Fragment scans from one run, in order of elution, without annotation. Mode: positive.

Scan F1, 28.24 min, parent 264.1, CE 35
Dominant (above 40% of base peak): 102.0

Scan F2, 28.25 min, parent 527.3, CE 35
Dominant (above 40% of base peak): 364.3	365.2	394.4	396.3	508.1	509.1	510.1
Intermediate (10-40%): 250.4	262.1	366.3	444.9	481.1	482.1	484.2

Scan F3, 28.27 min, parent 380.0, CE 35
Dominant (above 40% of base peak): 310.9	311.9
Intermediate (10-40%): 310.0	313.0

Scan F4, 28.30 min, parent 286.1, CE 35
Dominant (above 40% of base peak): 201.0
Intermediate (10-40%): 202.1	240.2
Minor (below 10%): 141.1	203.0

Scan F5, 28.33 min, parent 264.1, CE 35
Dominant (above 40% of base peak): 102.1

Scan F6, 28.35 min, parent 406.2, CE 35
Dominant (above 40% of base peak): 259.2
Intermediate (10-40%): 260.1	277.0	388.1
Minor (below 10%): 209.1

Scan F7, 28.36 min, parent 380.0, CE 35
Dominant (above 40% of base peak): 312.0
Intermediate (10-40%): 310.0	311.0	313.0

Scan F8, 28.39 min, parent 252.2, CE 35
Dominant (above 40% of base peak): 207.1
Minor (below 10%): 175.1	208.2	211.1

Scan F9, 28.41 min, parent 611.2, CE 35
Dominant (above 40% of base peak): 397.3	448.4	449.1
Intermediate (10-40%): 287.1	398.3	450.2	577.2
Minor (below 10%): 195.1	236.2	365.3	368.1	436.1	578.2

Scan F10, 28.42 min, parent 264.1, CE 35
Dominant (above 40% of base peak): 102.0
Minor (below 10%): 166.1

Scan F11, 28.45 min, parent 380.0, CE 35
Dominant (above 40% of base peak): 311.0	312.0
Intermediate (10-40%): 310.0	313.0

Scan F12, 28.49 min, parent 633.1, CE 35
Dominant (above 40% of base peak): 471.1
Intermediate (10-40%): 472.1

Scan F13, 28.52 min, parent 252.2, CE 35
Dominant (above 40% of base peak): 207.1
Intermediate (10-40%): 208.1	229.3
Minor (below 10%): 175.0

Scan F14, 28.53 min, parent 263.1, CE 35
Dominant (above 40% of base peak): 102.2	144.2	217.0	241.2	244.1
Intermediate (10-40%): 116.1	120.0	126.1	127.1	201.1	219.2	226.2	233.0	245.1

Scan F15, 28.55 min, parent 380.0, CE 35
Dominant (above 40% of base peak): 260.2	311.0	311.9
Intermediate (10-40%): 310.0	313.0

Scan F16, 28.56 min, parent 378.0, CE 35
Dominant (above 40% of base peak): 310.0
Intermediate (10-40%): 309.1	311.1
Minor (below 10%): 308.1

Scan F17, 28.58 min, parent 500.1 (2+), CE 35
Dominant (above 40% of base peak): 380.1

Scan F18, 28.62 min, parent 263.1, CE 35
Dominant (above 40% of base peak): 217.0
Intermediate (10-40%): 102.0	116.0	144.2	152.9	201.1	218.1	219.1	241.1	244.3	245.1
Minor (below 10%): 126.0	142.1	173.2

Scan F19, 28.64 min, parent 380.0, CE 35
Dominant (above 40% of base peak): 260.2	311.0	312.0
Intermediate (10-40%): 310.0	313.0

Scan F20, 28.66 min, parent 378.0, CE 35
Dominant (above 40% of base peak): 310.0
Intermediate (10-40%): 309.2	310.9
Minor (below 10%): 308.0

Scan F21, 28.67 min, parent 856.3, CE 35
Dominant (above 40% of base peak): 424.1
Intermediate (10-40%): 425.2
Minor (below 10%): 287.2	433.1	594.9

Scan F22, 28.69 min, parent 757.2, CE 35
Dominant (above 40% of base peak): 287.2	433.0
Intermediate (10-40%): 594.9
Minor (below 10%): 449.0

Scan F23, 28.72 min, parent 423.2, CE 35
Dominant (above 40% of base peak): 293.1
Intermediate (10-40%): 405.2
Minor (below 10%): 275.1

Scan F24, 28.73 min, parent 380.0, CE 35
Dominant (above 40% of base peak): 260.2	310.9	311.9
Intermediate (10-40%): 309.9	313.0

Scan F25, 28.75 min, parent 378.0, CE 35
Dominant (above 40% of base peak): 309.9
Intermediate (10-40%): 309.2	310.9
Minor (below 10%): 308.1

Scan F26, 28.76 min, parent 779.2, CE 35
Dominant (above 40% of base peak): 633.1
Intermediate (10-40%): 347.2	634.1

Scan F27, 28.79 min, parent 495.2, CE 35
Dominant (above 40% of base peak): 459.1
Minor (below 10%): 211.1

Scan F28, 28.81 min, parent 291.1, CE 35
Dominant (above 40% of base peak): 123.1	139.0	165.1
Intermediate (10-40%): 151.1	249.0	273.1
Minor (below 10%): 124.1	140.1	147.0	166.1	210.9	251.1	267.0

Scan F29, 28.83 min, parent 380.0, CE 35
Dominant (above 40% of base peak): 311.0	312.0
Intermediate (10-40%): 310.0	313.1

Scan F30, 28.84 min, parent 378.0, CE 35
Dominant (above 40% of base peak): 310.0
Intermediate (10-40%): 309.2	311.0
Minor (below 10%): 308.1

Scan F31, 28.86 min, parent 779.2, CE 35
Dominant (above 40% of base peak): 633.1
Intermediate (10-40%): 347.1	634.1

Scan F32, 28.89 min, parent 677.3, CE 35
Dominant (above 40% of base peak): 291.1	658.9
Intermediate (10-40%): 207.2	225.0	299.1	386.7	594.1
Minor (below 10%): 233.3	297.0	433.0	441.9	478.7	545.8	595.0

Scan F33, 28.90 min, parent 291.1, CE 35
Dominant (above 40% of base peak): 123.1	139.0	165.1
Intermediate (10-40%): 151.0	273.0
Minor (below 10%): 124.1	140.1	147.1	249.1

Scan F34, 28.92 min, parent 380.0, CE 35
Dominant (above 40% of base peak): 311.0	311.9
Intermediate (10-40%): 309.9	313.0

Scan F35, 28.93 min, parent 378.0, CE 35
Dominant (above 40% of base peak): 310.0
Intermediate (10-40%): 309.2	311.0
Minor (below 10%): 308.1

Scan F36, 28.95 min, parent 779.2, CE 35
Dominant (above 40% of base peak): 633.1
Intermediate (10-40%): 347.1	634.1
Minor (below 10%): 635.2

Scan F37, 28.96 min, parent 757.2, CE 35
Dominant (above 40% of base peak): 287.1	433.0
Intermediate (10-40%): 594.9

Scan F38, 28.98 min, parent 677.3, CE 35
Dominant (above 40% of base peak): 291.1	299.1	442.0	659.0
Intermediate (10-40%): 207.1	225.0	233.2	297.1	298.2	300.2	444.0	478.7	513.3
Minor (below 10%): 514.3

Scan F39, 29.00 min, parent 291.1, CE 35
Dominant (above 40% of base peak): 123.0	139.1	165.0
Intermediate (10-40%): 147.1	151.0	249.1	273.2
Minor (below 10%): 124.1	140.1	166.2	251.1

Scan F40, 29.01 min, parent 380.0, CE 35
Dominant (above 40% of base peak): 311.1	312.0
Intermediate (10-40%): 310.0	313.1

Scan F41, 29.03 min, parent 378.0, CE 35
Dominant (above 40% of base peak): 309.9
Intermediate (10-40%): 309.1	311.0

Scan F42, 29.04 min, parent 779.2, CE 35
Dominant (above 40% of base peak): 633.1
Intermediate (10-40%): 347.1	634.1

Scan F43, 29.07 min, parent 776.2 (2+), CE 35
Dominant (above 40% of base peak): 287.1	487.1	560.0	703.0	703.9	1227.0
Intermediate (10-40%): 433.1	487.7	560.8	630.3	795.1	1081.0	1119.1	1228.0

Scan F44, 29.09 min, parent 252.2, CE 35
Dominant (above 40% of base peak): 207.1
Minor (below 10%): 175.1	208.1

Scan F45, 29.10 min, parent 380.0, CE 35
Dominant (above 40% of base peak): 311.9
Intermediate (10-40%): 309.9	311.0	312.9

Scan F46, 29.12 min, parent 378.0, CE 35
Dominant (above 40% of base peak): 309.9
Intermediate (10-40%): 309.1	311.0

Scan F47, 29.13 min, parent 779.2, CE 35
Dominant (above 40% of base peak): 633.1
Intermediate (10-40%): 347.1	634.2

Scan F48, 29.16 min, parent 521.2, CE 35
Dominant (above 40% of base peak): 311.1	323.1	341.0	358.2	359.0
Intermediate (10-40%): 161.1	163.2	503.1
Minor (below 10%): 187.1	217.0	291.1	340.1	449.1	504.1

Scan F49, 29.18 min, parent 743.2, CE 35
Dominant (above 40% of base peak): 303.1	449.0	611.0
Intermediate (10-40%): 581.0	596.9
Minor (below 10%): 465.1

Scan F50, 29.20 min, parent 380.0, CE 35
Dominant (above 40% of base peak): 311.0	311.9
Intermediate (10-40%): 310.0	313.0

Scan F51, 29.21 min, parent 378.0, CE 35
Dominant (above 40% of base peak): 309.9
Intermediate (10-40%): 309.1	310.9
Minor (below 10%): 307.9

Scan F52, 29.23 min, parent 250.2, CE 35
Dominant (above 40% of base peak): 173.0
Intermediate (10-40%): 115.0	117.1	174.0
Minor (below 10%): 101.0	175.0	230.9

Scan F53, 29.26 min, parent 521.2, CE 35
Dominant (above 40% of base peak): 323.2	341.2	358.1	358.9
Intermediate (10-40%): 161.1	163.1	311.2	340.5	503.2
Minor (below 10%): 187.1	217.0	291.2

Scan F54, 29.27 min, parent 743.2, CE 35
Dominant (above 40% of base peak): 303.2	449.0	610.9

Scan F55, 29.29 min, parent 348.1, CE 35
Dominant (above 40% of base peak): 124.1	142.1	262.2	330.1
Intermediate (10-40%): 125.2	166.1	268.2	304.1	312.1	331.2
Minor (below 10%): 143.1	184.1	286.2	313.1

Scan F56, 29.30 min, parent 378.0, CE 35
Dominant (above 40% of base peak): 309.9
Intermediate (10-40%): 309.1	310.9
Minor (below 10%): 308.0

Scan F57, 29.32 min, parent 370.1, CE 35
Dominant (above 40% of base peak): 326.1	343.1
Intermediate (10-40%): 227.1	271.1	284.1	299.1	327.2
Minor (below 10%): 300.1	308.2	344.1

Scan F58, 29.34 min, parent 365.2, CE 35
Dominant (above 40% of base peak): 248.8	320.6	348.1
Intermediate (10-40%): 230.9
Minor (below 10%): 127.0	249.9	319.9	321.7	349.1

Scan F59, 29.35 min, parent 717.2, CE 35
Dominant (above 40% of base peak): 370.1

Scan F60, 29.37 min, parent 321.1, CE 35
Dominant (above 40% of base peak): 153.1	274.2	279.2	284.1	302.1	303.1
Intermediate (10-40%): 159.1	188.2	205.1	275.1	280.2	285.1	304.2
Minor (below 10%): 296.8

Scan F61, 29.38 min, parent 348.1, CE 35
Dominant (above 40% of base peak): 124.1	142.1	262.2	330.1
Intermediate (10-40%): 166.1	268.1	304.2	312.2	331.3
Minor (below 10%): 125.1	143.1	189.1	263.3	313.2

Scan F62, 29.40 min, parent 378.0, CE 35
Dominant (above 40% of base peak): 309.9
Intermediate (10-40%): 309.2	311.0
Minor (below 10%): 308.0

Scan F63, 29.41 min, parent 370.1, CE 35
Dominant (above 40% of base peak): 299.2	326.1	343.1
Intermediate (10-40%): 227.1	271.1	284.1	327.1
Minor (below 10%): 300.2	308.1	344.1

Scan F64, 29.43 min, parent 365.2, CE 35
Dominant (above 40% of base peak): 248.8	320.6	348.1
Intermediate (10-40%): 230.8	349.2
Minor (below 10%): 249.8	303.0	321.6

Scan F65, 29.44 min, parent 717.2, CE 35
Dominant (above 40% of base peak): 370.1

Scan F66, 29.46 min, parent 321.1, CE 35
Dominant (above 40% of base peak): 274.2	279.2	284.0	302.2	303.2
Intermediate (10-40%): 205.1	245.1	246.2	256.1	273.5	275.2	276.5	292.1	304.1

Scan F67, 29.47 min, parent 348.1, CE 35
Dominant (above 40% of base peak): 124.1	142.0	262.2	330.2
Intermediate (10-40%): 166.1	268.1	304.1	312.1
Minor (below 10%): 125.2	184.2	263.3	286.1	313.1	331.2

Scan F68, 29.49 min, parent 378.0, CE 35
Dominant (above 40% of base peak): 309.9
Intermediate (10-40%): 309.1	310.9
Minor (below 10%): 307.9

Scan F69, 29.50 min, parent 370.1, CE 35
Dominant (above 40% of base peak): 326.1	343.1
Intermediate (10-40%): 227.1	271.0	284.1	299.1	327.2
Minor (below 10%): 300.2	344.1

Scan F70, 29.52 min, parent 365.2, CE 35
Dominant (above 40% of base peak): 248.8	320.7	348.1
Intermediate (10-40%): 230.8
Minor (below 10%): 127.0	250.0	303.1	319.8	349.1

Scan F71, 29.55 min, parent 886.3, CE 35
Dominant (above 40% of base peak): 453.9
Intermediate (10-40%): 273.9	287.3	291.9	433.0
Minor (below 10%): 594.8

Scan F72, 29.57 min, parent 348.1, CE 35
Dominant (above 40% of base peak): 124.1	142.1	262.2	330.1
Intermediate (10-40%): 166.1	268.1	304.2	312.2
Minor (below 10%): 125.1	143.1	184.1	189.0	263.3	331.2

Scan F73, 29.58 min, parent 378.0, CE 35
Dominant (above 40% of base peak): 310.0
Intermediate (10-40%): 309.2	311.0
Minor (below 10%): 308.0

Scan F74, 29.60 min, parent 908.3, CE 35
Dominant (above 40% of base peak): 762.2
Intermediate (10-40%): 476.1	763.2
Minor (below 10%): 477.2	764.2	851.2

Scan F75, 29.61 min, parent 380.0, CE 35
Dominant (above 40% of base peak): 311.9
Intermediate (10-40%): 310.0	311.0	313.0

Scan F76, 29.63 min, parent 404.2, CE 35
Dominant (above 40% of base peak): 386.1	387.1
Intermediate (10-40%): 140.2	188.1	368.2
Minor (below 10%): 189.2	224.1	242.2	284.1	288.1	305.9	329.0	363.5	385.2

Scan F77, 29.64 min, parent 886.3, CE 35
Dominant (above 40% of base peak): 454.0
Intermediate (10-40%): 274.0	287.1	291.9	433.0	594.9
Minor (below 10%): 361.2

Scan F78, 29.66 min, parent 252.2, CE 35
Dominant (above 40% of base peak): 207.1
Minor (below 10%): 105.1	122.1	173.2	175.1	208.2	211.0	234.3	235.2

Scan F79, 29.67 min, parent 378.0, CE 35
Dominant (above 40% of base peak): 309.9
Intermediate (10-40%): 309.1	310.9
Minor (below 10%): 243.1	308.0

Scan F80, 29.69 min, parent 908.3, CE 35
Dominant (above 40% of base peak): 762.2
Intermediate (10-40%): 476.1	763.2
Minor (below 10%): 477.2	764.2	851.1

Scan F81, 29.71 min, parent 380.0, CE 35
Dominant (above 40% of base peak): 311.0	312.0
Intermediate (10-40%): 310.0	313.0

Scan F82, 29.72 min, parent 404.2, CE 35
Dominant (above 40% of base peak): 386.2	387.0
Intermediate (10-40%): 188.2
Minor (below 10%): 140.0	224.3	284.1	306.0	324.1	368.3	385.2

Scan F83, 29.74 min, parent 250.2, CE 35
Dominant (above 40% of base peak): 173.0
Intermediate (10-40%): 115.0	117.0	174.1
Minor (below 10%): 101.2	175.1	230.9

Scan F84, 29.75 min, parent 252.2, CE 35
Dominant (above 40% of base peak): 207.1
Minor (below 10%): 175.1	208.2	211.0	234.1

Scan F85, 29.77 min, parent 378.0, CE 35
Dominant (above 40% of base peak): 309.9
Intermediate (10-40%): 309.1	310.9
Minor (below 10%): 243.2	308.0

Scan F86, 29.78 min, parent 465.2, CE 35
Dominant (above 40% of base peak): 303.1
Intermediate (10-40%): 304.2
Minor (below 10%): 302.4

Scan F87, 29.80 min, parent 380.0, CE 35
Dominant (above 40% of base peak): 311.0	312.0
Intermediate (10-40%): 310.0	313.0

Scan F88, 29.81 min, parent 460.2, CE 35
Dominant (above 40% of base peak): 165.1	262.9	280.7
Minor (below 10%): 415.2

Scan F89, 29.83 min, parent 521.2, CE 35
Dominant (above 40% of base peak): 311.1	323.2	341.1	358.2	359.1	501.2	502.1	503.2	504.2
Intermediate (10-40%): 161.0	163.1	343.1	390.2	511.4

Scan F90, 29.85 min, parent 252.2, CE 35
Dominant (above 40% of base peak): 207.1
Minor (below 10%): 175.1	208.1	210.9

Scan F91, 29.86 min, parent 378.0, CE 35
Dominant (above 40% of base peak): 310.0
Intermediate (10-40%): 309.2	311.0
Minor (below 10%): 308.0

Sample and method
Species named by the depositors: Lotus japonicus
Instrument: LTQ-FT (Thermo Fisher Scientific)
Sample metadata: organism: Lotus japonicus; tissue: flower; ecotype: B-129
Dataset: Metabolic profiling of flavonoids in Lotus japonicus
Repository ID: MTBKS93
